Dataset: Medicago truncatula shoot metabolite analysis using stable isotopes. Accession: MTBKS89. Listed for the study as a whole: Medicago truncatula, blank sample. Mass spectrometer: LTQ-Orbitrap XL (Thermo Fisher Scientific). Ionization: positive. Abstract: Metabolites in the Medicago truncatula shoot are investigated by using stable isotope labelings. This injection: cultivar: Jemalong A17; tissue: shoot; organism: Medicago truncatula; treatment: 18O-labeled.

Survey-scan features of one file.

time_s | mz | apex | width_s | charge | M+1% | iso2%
1543 | 1117.535 | 1.9e5 | 14 | 1 | 67 | -
1543 | 578.244 | 1.8e5 | 7 | 2 | 42 | -
1543 | 631.349 | 1.8e5 | 9 | - | - | -
1543 | 461.227 | 1.8e5 | 9 | - | - | -
1543 | 175.148 | 1.7e5 | 11 | - | - | -
1543 | 463.232 | 1.6e5 | 11 | - | - | -
1543 | 709.394 | 1.5e5 | 9 | - | - | -
1543 | 985.492 | 1.4e5 | 14 | 1 | 48 | -
1543 | 455.316 | 1.3e5 | 29 | 1 | 38 | -
1543 | 855.452 | 1.3e5 | 11 | 1 | 61 | -
1543 | 1115.530 | 1.1e5 | 11 | 1 | 58 | -
1543 | 649.359 | 1.1e5 | 9 | - | - | -
1543 | 1141.520 | 1.1e5 | 9 | 1 | 52 | -
1545 | 431.189 | 6.1e5 | 9 | 1 | 20 | -
1545 | 433.194 | 4.3e5 | 9 | 1 | 21 | -
1545 | 335.134 | 4.2e5 | 12 | - | - | -
1545 | 337.138 | 3.0e5 | 12 | - | - | -
1545 | 224.081 | 2.7e5 | 9 | - | - | -
1545 | 225.083 | 2.3e5 | 9 | - | - | -
1547 | 521.118 | 2.5e5 | 9 | - | - | -
1547 | 521.107 | 1.3e5 | 7 | - | - | -
1547 | 517.265 | 1.3e5 | 9 | - | - | -
1552 | 841.473 | 6.6e5 | 12 | 1 | 47 | -
1552 | 811.463 | 5.4e5 | 12 | 1 | 44 | -
1552 | 679.420 | 4.2e5 | 12 | 1 | 38 | -
1552 | 441.161 | 3.0e5 | 12 | - | - | -
1552 | 665.404 | 2.9e5 | 14 | - | - | -
1552 | 108.169 | 1.9e5 | 12 | - | - | -
1552 | 695.415 | 1.7e5 | 12 | - | - | -
1552 | 514.351 | 1.2e5 | 12 | - | - | -
1555 | 813.428 | 4.9e5 | 12 | 1 | 41 | -
1555 | 1127.540 | 4.9e5 | 17 | 1 | 66 | -
1555 | 943.505 | 4.5e5 | 14 | 1 | 51 | 17
1555 | 122.840 | 3.6e5 | 12 | - | - | -
1555 | 825.454 | 3.5e5 | 12 | 1 | 54 | -
1555 | 797.433 | 3.1e5 | 12 | 1 | 41 | 9
1555 | 573.203 | 2.8e5 | 12 | 1 | 27 | -
1555 | 279.108 | 2.6e5 | 14 | - | - | -
1555 | 665.391 | 2.6e5 | 14 | 1 | 38 | -
1555 | 463.333 | 2.1e5 | 12 | 1 | 34 | -
1555 | 1113.510 | 2.1e5 | 14 | 1 | 59 | 23
1555 | 941.501 | 2.0e5 | 17 | 1 | 50 | -
1555 | 122.952 | 1.9e5 | 10 | - | - | -
1555 | 651.375 | 1.7e5 | 12 | 1 | 36 | -
1555 | 823.449 | 1.7e5 | 14 | 1 | 44 | -
1555 | 1124.032 | 1.6e5 | 12 | 2 | 181 | -
1555 | 1126.539 | 1.6e5 | 17 | - | - | -
1555 | 929.476 | 1.6e5 | 12 | 1 | 58 | -
1555 | 122.617 | 1.5e5 | 12 | - | - | -
1555 | 411.150 | 1.4e5 | 12 | - | - | -
1555 | 619.382 | 1.2e5 | 19 | 1 | 38 | -
1555 | 121.281 | 1.2e5 | 10 | - | - | -
1555 | 663.400 | 1.2e5 | 12 | 1 | 51 | -
1555 | 1098.545 | 1.1e5 | 17 | - | - | -
1555 | 124.732 | 1.1e5 | 12 | - | - | -
1555 | 1121.525 | 1.0e5 | 15 | - | - | -
1555 | 617.377 | 1.0e5 | 14 | 1 | 27 | -
1557 | 571.254 | 6.8e5 | 19 | 2 | 58 | -
1557 | 1118.577 | 3.6e5 | 19 | 1 | 56 | -
1559 | 471.233 | 4.0e5 | 12 | 1 | 21 | -
1559 | 488.259 | 2.8e5 | 10 | - | - | -
1559 | 493.215 | 2.5e5 | 10 | - | - | -
1562 | 695.365 | 5.4e5 | 10 | 1 | 44 | -
1562 | 841.423 | 4.7e5 | 10 | 1 | 47 | -
1562 | 1099.546 | 4.3e5 | 19 | 1 | 57 | -
1562 | 570.252 | 3.2e5 | 19 | 2 | 61 | -
1562 | 995.447 | 3.0e5 | 10 | 1 | 47 | -
1562 | 506.210 | 2.7e5 | 10 | - | - | -
1562 | 677.354 | 2.3e5 | 10 | - | - | -
1562 | 526.723 | 1.8e5 | 10 | - | - | -
1562 | 569.250 | 1.6e5 | 17 | 2 | 50 | -
1562 | 827.407 | 1.6e5 | 10 | 1 | 43 | -
1562 | 1116.572 | 1.5e5 | 22 | 1 | 63 | -
1562 | 1097.542 | 1.5e5 | 17 | - | - | -
1562 | 631.349 | 1.4e5 | 7 | - | - | -
1562 | 459.212 | 1.3e5 | 12 | - | - | -
1562 | 1004.522 | 1.2e5 | 10 | - | - | -
1562 | 987.496 | 1.1e5 | 7 | - | - | -
1562 | 573.761 | 1.1e5 | 19 | - | - | -
1564 | 445.169 | 1.6e5 | 10 | - | - | -
1564 | 307.252 | 1.2e5 | 10 | - | - | -
1564 | 610.358 | 1.1e5 | 7 | - | - | -
1567 | 771.166 | 2.9e5 | 10 | 1 | 47 | -
1567 | 979.526 | 2.1e5 | 7 | 1 | 54 | -
1567 | 632.247 | 1.7e5 | 12 | - | - | -
1567 | 1105.534 | 1.6e5 | 7 | - | - | -
1567 | 615.220 | 1.2e5 | 10 | - | - | -
1567 | 679.308 | 1.2e5 | 10 | 2 | 65 | -
1569 | 653.285 | 3.2e5 | 9 | 1 | 36 | -
1569 | 651.281 | 1.8e5 | 9 | - | - | -
1569 | 107.070 | 1.2e5 | 12 | - | - | -
1572 | 163.133 | 6.9e5 | 12 | 1 | 10 | -
1572 | 995.498 | 5.9e5 | 12 | 1 | 47 | -
1572 | 988.538 | 5.9e5 | 12 | 1 | 56 | -
1572 | 513.347 | 5.6e5 | 9 | 1 | 30 | -
1572 | 839.469 | 5.0e5 | 9 | 1 | 49 | -
1572 | 967.503 | 4.4e5 | 9 | 1 | 55 | -
1572 | 506.235 | 4.0e5 | 12 | 2 | 56 | -
1572 | 695.415 | 3.9e5 | 9 | 1 | 43 | -
1572 | 529.354 | 3.9e5 | 12 | 1 | 38 | -
